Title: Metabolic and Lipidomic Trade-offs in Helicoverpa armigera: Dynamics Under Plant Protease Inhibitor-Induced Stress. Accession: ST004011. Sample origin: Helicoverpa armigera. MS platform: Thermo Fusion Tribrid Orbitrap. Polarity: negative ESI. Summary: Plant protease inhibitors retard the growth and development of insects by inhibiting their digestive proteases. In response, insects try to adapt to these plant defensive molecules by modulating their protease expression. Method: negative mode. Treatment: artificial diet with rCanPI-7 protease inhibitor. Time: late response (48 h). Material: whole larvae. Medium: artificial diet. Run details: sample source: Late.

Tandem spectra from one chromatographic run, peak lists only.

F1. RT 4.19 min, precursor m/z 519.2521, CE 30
117.9584 76
129.9316 79
169.1147 83
276.9189 89
383.2937 100

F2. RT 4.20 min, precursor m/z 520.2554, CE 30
125.0703 26
152.9955 100
255.2339 34
263.2938 29
275.8089 27
371.9406 28
433.2361 39

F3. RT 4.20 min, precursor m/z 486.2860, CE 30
108.0376 1
303.9306 1
406.2818 1
486.2862 100

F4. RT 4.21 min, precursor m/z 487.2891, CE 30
239.9562 3
350.8433 6
351.8259 3
487.2891 100

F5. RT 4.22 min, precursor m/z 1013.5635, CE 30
81.9417 87
86.0277 73
122.8852 88
191.9303 79
260.0584 84
268.1842 70
287.6898 100
305.7048 81
327.1209 79
525.5946 86
770.3248 97
888.0429 93

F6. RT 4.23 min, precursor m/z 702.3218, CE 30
100.0561 6
112.9855 100
115.8762 5
118.9321 5
129.1106 6
203.9461 6
285.7809 5
301.2861 5
417.7218 5

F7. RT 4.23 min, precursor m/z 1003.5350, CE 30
181.7971 91
299.7861 87
400.9361 100
429.7675 90
451.8665 84
723.9460 97
748.4012 90
941.7258 85

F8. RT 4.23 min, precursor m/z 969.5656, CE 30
91.9671 4
123.9201 5
177.1482 5
218.9119 5
424.1924 5
485.2830 100
565.9625 5
693.0225 5
902.0738 6

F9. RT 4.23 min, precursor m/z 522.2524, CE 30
80.9812 5
112.9855 8
152.9957 100
155.0561 5
180.8094 4
376.0674 5
378.4633 5
435.2513 13
495.4481 5
517.7583 6

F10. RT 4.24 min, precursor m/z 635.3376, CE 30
91.8872 13
111.8956 16
112.9856 100
124.8693 16
376.6606 18
405.4498 14
415.6534 13
448.7224 17
478.6528 16
479.1301 16
563.8318 16

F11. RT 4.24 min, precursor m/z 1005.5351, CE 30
95.9650 75
140.9834 75
316.3250 71
353.7969 99
366.4300 83
406.9850 100
652.2799 85
861.4814 88

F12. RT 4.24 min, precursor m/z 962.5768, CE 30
88.9011 12
148.8102 15
148.8160 22
148.8221 30
148.8342 66
148.8402 27
148.8460 23
148.8516 18
281.2488 100
304.0561 13
370.2624 15
478.2950 18
553.9852 13

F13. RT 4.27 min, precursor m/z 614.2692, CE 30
93.0032 3
191.1900 3
199.1238 3
202.1644 3
205.0106 3
281.2487 100
318.3651 3
467.5122 3
478.2940 40
525.1889 3
609.1890 4

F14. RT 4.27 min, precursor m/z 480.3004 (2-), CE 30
173.4825 12
173.4916 19
192.9920 6
210.0701 5
219.0528 6
260.6520 5
273.1104 5
281.2486 58
282.2523 50
283.2552 100
467.4219 6
480.3009 28
507.7764 6
949.9061 6

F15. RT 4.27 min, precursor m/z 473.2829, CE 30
95.0039 3
269.2119 5
390.1270 4
473.2828 100

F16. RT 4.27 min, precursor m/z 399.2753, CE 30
93.8749 73
233.2932 71
292.2098 69
326.9141 100
366.2269 78

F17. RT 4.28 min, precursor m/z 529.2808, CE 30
85.0771 67
161.8126 78
187.8223 73
197.1620 84
276.2494 74
313.3875 100
371.9415 86
380.3413 90
414.4508 77
448.1721 93

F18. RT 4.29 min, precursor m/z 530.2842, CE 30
82.0172 60
109.9206 72
132.0860 82
217.8958 74
325.1834 74
462.2997 100
499.4486 72

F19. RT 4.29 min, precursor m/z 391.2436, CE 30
95.1139 22
102.9565 29
119.9960 24
132.8719 23
186.0878 22
186.9290 69
186.9386 100
254.9271 59
292.0141 24

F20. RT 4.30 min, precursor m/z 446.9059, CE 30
78.0427 3
92.1235 2
122.8764 2
146.9611 6
158.9788 3
174.9560 100
242.9439 7
255.1612 2
265.0113 2
297.0743 2
342.7896 2
406.2341 3
407.0565 2
408.0905 2

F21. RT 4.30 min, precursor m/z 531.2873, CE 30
148.8144 24
148.8204 27
148.8260 26
148.8321 87
148.8387 29
148.8443 34
148.8501 24
174.9559 100
190.9281 31
341.0277 18
418.9448 15
463.3044 16
485.2827 48
509.5695 15

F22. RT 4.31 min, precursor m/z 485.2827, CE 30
485.1997 1
485.2827 100
485.3475 1
485.3652 1

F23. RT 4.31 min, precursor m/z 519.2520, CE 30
86.6660 17
91.4866 15
99.9051 15
105.4950 16
121.2970 14
123.2025 14
133.7270 16
139.0840 14
157.2857 17
173.4885 100
192.7453 18
272.4326 16
344.5141 20
377.7288 15

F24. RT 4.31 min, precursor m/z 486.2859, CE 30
173.4833 1
486.2861 100

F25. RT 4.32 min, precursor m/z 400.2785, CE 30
83.0728 79
94.8862 73
94.9722 84
170.8695 100
221.0541 80
311.1862 71
365.3122 82
393.0115 86

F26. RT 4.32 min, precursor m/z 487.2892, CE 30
143.0958 2
211.2293 3
292.1347 2
350.8425 7
476.1664 3
487.2889 100

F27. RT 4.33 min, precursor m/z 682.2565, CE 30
110.1242 7
112.9851 8
196.0379 12
281.2485 100
478.2946 45

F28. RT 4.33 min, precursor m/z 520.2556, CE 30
85.9194 41
88.0771 39
106.9406 42
152.9953 100
158.0008 48
287.1974 49
438.7654 53
453.2928 46

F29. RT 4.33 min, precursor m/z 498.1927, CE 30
99.9257 74
100.9335 100
144.9230 26
146.9750 16
154.9438 38
155.9519 30
172.9543 35
190.9647 37
279.2329 17
307.7611 11
339.0017 12
381.1749 35
441.7444 12
448.6769 12

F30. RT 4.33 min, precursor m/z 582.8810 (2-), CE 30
121.4509 6
148.8082 7
148.8152 10
148.8227 13
148.8302 27
148.8384 20
148.8457 16
148.8531 12
148.8604 7
173.4883 19
174.9561 56
242.9436 100
310.9308 22
1055.9598 6

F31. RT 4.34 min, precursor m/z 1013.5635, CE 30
134.8481 69
291.0508 99
368.9706 87
406.1323 98
434.9078 84
455.4254 100
502.4280 77
700.5044 81
967.8262 86

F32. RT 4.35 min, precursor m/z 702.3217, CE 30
84.9031 8
112.9855 100
180.2331 7
272.9371 8
453.8686 8
627.1826 9
694.4801 8

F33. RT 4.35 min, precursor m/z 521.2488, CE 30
75.8925 3
84.0298 4
112.9855 100
152.9960 4
180.9729 18
248.9607 16
263.0328 3
338.8790 5
339.9959 3
387.3640 3
387.4774 3
409.1776 4
518.8113 4

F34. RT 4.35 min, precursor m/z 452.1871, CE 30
99.9256 100
103.1228 12
117.9360 61
141.9363 22
171.0384 14
255.2325 84
333.8321 14
408.2281 18

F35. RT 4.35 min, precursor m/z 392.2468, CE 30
76.0774 88
181.9358 75
280.3415 85
321.1287 100
350.2945 100

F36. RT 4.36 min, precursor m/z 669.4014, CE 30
77.8758 21
131.0388 16
312.8726 19
342.3443 20
409.1786 21
409.2078 22
447.8921 18
451.2353 31
612.3318 34
669.4017 100

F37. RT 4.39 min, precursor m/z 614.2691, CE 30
130.8585 4
206.9558 4
225.9047 4
281.2487 100
323.2757 4
329.0285 4
430.5257 5
434.6596 4
478.2932 31
543.6071 4
587.0135 5

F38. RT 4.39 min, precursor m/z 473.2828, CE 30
283.3282 4
314.0663 4
427.4192 4
473.2831 100

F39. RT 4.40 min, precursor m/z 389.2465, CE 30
122.0383 71
155.8128 74
276.0200 100
348.7045 76

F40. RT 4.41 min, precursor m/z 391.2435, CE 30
102.9565 39
104.8720 14
186.9293 82
186.9389 100
193.2490 18
199.8864 18
254.9273 35

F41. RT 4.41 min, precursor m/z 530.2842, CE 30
84.9500 43
126.8505 59
189.9316 84
211.7641 51
290.2649 57
302.9720 50
355.2479 50
418.2137 44
462.2996 100

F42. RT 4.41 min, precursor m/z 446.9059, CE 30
96.0094 2
103.1160 2
106.0523 2
146.9611 6
174.9561 100
242.9438 7
293.7283 2
301.3418 2
359.8099 2

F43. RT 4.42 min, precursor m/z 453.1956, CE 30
100.9333 6
112.9855 100
116.9281 6
148.8186 2
148.8242 2
148.8298 5
148.8370 4
148.8424 3
148.8483 2
154.9440 6
172.9544 5
180.9731 11
248.8992 3
248.9608 2

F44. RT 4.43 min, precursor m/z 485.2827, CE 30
485.2013 1
485.2829 100
485.3662 1

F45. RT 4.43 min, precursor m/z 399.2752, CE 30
81.8849 75
91.0456 69
148.9185 100
331.0414 84
346.8602 82

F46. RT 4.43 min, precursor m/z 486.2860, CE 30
173.4848 2
486.2862 100

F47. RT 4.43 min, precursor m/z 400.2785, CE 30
106.1038 86
108.0629 100
217.0067 90
303.1353 88

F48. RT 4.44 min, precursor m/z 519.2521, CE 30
101.0478 86
102.9409 99
323.3881 98
495.4635 100

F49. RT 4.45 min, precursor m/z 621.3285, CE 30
78.9591 38
112.9856 33
123.1033 32
151.0402 100
164.9270 35
172.8414 37
177.0202 32
231.9959 32
357.0908 57
427.4106 31
485.2833 62
510.5653 36
535.1642 40
621.3347 37

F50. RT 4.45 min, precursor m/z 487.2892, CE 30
123.0151 4
190.1522 3
350.8432 8
407.0124 4
487.2895 100

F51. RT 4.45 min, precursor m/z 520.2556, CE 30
140.1710 49
152.9960 100
242.0759 52
269.1332 47
275.2218 40
409.0912 43
409.1740 55
485.3774 48
492.9883 48
499.1074 45
518.6031 58

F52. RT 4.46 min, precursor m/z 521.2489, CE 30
108.1181 3
112.9855 100
115.1125 2
140.8235 2
141.9996 2
156.8081 2
180.8993 5
180.9729 20
248.9604 14
338.8797 3
367.1354 2
395.9839 3
493.8951 4

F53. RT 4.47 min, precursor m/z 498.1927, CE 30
99.9255 56
100.9335 100
116.9281 25
144.9235 38
146.9750 25
154.9444 27
155.9520 37
172.9547 38
190.9648 34
219.9714 16
279.2336 16
381.1726 31
436.1902 20

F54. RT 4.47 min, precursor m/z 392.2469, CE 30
194.1399 90
230.0747 100
289.2803 89
357.2367 86
382.8434 85

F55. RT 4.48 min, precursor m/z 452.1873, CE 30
86.0668 21
99.9257 100
117.9362 32
155.8263 20
195.0225 20
195.1158 22
255.2333 66
270.0659 26
407.8550 24

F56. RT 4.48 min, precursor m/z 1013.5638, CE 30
102.1272 78
117.8949 95
121.0159 84
188.9173 79
407.3641 98
443.3216 86
593.9031 100
668.1226 90
827.6836 96

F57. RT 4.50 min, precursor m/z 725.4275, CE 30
112.9853 21
180.9726 9
230.8189 7
238.9905 7
248.9607 22
257.1548 26
277.1809 23
313.3849 7
408.9919 8
605.3871 16
655.6272 8
669.2440 8
712.7117 7
725.4278 100

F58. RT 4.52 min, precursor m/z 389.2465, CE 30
93.1259 88
174.9563 92
229.7475 85
236.1045 100
310.0600 90
343.1412 90

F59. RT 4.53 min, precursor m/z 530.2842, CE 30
84.7169 27
92.4117 26
97.6052 28
99.6842 34
105.5247 25
121.6874 26
135.2419 29
137.1077 24
160.8138 23
173.4852 100
200.6728 27
207.3028 30
226.5621 29
312.4986 30

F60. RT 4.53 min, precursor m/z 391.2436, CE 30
87.9983 19
102.9567 32
112.0568 17
116.0636 19
142.1604 21
186.9295 79
186.9387 100
254.9153 31
254.9281 35
349.7406 20

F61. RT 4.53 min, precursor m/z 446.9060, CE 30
95.0310 2
108.9989 1
120.0660 2
130.8631 2
146.9610 5
162.1876 2
174.9561 100
242.9437 11
296.7978 2
303.0386 2
365.1609 2
402.3894 2

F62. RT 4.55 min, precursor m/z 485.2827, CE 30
485.2014 1
485.2828 100
485.3664 1

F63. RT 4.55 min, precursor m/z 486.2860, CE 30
88.0944 1
108.0865 1
129.9754 1
142.1669 1
281.7546 1
414.9990 1
486.2862 100

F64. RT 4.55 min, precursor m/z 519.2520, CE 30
91.9075 79
96.0990 95
157.8470 91
393.3454 97
468.4713 94
489.6955 100

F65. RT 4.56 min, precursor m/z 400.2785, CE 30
109.9105 71
126.0823 78
174.1476 71
260.2630 77
280.9591 100
316.2352 75
360.3845 79

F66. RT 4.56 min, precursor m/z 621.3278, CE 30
78.9586 53
86.0769 13
151.0401 25
265.1276 14
357.0893 100
485.2843 21
560.8967 13
621.3346 66

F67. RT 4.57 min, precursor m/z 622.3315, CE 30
97.0444 50
112.9856 58
114.0183 50
129.9761 55
300.8787 52
337.0142 50
342.3980 50
342.9869 48
357.0901 79
358.0928 99
393.4844 52
465.0835 61
485.2838 100
568.4877 61

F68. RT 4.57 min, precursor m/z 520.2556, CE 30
148.8311 100
148.8757 20
152.9956 45

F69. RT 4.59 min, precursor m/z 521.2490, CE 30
112.9855 100
121.0771 2
126.1051 2
152.0146 2
166.1221 3
174.9555 3
180.9731 24
248.8992 3
248.9609 15
363.7880 3
407.4791 3
518.7437 2

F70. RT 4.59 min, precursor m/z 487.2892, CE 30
84.0760 4
96.0331 4
124.8565 4
127.0961 3
143.1289 4
282.8563 6
350.8445 6
410.0248 4
410.0563 5
487.2892 100

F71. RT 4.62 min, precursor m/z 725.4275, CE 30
112.9852 43
151.1927 10
163.1916 11
180.9724 14
248.9603 36
257.1549 42
265.1682 10
277.1803 11
279.7863 12
286.0801 12
370.9379 15
539.5477 13
683.5041 11
725.4274 100

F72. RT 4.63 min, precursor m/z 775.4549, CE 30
103.8948 51
260.1737 54
317.9287 50
380.2710 53
390.9080 56
711.4387 100

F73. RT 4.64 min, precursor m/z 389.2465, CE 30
81.9300 75
83.1176 89
83.9229 74
236.1060 83
294.1895 100
323.9661 72

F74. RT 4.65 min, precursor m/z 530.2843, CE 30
189.9313 100
206.8951 67
248.9636 58
385.6586 63
408.2741 66

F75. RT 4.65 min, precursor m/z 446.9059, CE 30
146.9610 5
174.9561 100
242.9438 8
407.9250 2

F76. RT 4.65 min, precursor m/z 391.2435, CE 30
77.9643 11
78.9525 11
101.9613 12
102.9568 32
186.9300 45
186.9394 100
213.2634 13
254.9276 34

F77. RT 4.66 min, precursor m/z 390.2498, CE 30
119.0686 57
130.0872 100
158.0020 57
324.1691 49

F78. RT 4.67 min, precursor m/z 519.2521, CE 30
85.4879 19
86.7807 21
134.2735 23
147.3213 25
171.6774 21
173.4821 31
173.4913 100
202.8423 20
218.9322 19
243.0505 21
286.6614 23

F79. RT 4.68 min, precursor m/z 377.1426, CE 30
84.9382 20
86.9046 13
99.9254 59
100.9334 24
104.9537 59
116.9285 100
134.8993 13
147.9916 13
183.9697 14
257.0615 17
299.8227 14
368.3628 13
373.9199 13
377.1427 28

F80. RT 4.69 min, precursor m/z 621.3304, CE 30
78.9589 26
81.0227 11
89.1131 11
110.0537 11
140.0756 10
151.0397 100
151.8896 11
159.9982 10
188.9106 10
205.9680 12
295.1981 10
357.0895 73
452.2549 11
621.3341 35

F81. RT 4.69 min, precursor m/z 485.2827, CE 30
173.4868 1
485.2829 100

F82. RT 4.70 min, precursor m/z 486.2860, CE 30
95.9125 1
97.9634 1
108.0100 1
319.1133 1
391.3499 1
406.4519 1
426.6890 1
486.2862 100

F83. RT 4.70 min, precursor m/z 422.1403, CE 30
99.9257 71
100.9335 100
116.9283 34
144.9231 13
204.1056 7
260.7608 8
359.1316 11
377.1431 28
380.6748 8

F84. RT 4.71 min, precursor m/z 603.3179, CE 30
84.0913 14
85.9297 14
115.1464 14
163.0765 100
228.2334 14
387.2442 16
499.0549 15

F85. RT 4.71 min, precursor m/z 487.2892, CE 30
111.0037 5
131.0186 5
131.0518 5
282.8550 11
350.8435 17
487.2895 100

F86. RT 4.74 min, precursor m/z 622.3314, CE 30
81.8667 21
144.1388 18
151.0400 100
152.0433 35
175.8880 19
254.2154 20
293.2757 23
485.2834 44
486.2873 21

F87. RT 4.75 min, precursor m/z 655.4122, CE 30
205.1592 4
257.1547 4
258.1584 5
259.1715 2
277.1811 23
278.1843 6
347.2230 18
395.2429 5
437.2547 20
447.3487 5
481.7959 2
586.9540 2
639.2899 2
655.4141 100

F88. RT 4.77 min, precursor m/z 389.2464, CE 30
81.4991 26
132.7957 30
150.9070 24
173.4916 100
190.6876 28
195.5630 29
235.0999 26
258.2602 25
265.3928 27
269.6848 25
355.5007 29

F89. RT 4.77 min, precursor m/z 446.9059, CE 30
96.0553 2
100.0861 2
121.8534 2
146.9611 4
162.9554 2
174.9561 100
175.8481 2
190.8188 2
242.9434 11

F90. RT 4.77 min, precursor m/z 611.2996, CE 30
191.1930 40
242.1884 40
292.0118 42
339.2147 53
407.1761 50
408.3831 42
429.2137 41
485.2836 100
586.3303 45

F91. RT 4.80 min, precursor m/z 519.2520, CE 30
148.9257 95
153.0052 87
173.9786 95
281.1314 76
382.3789 86
452.3015 100
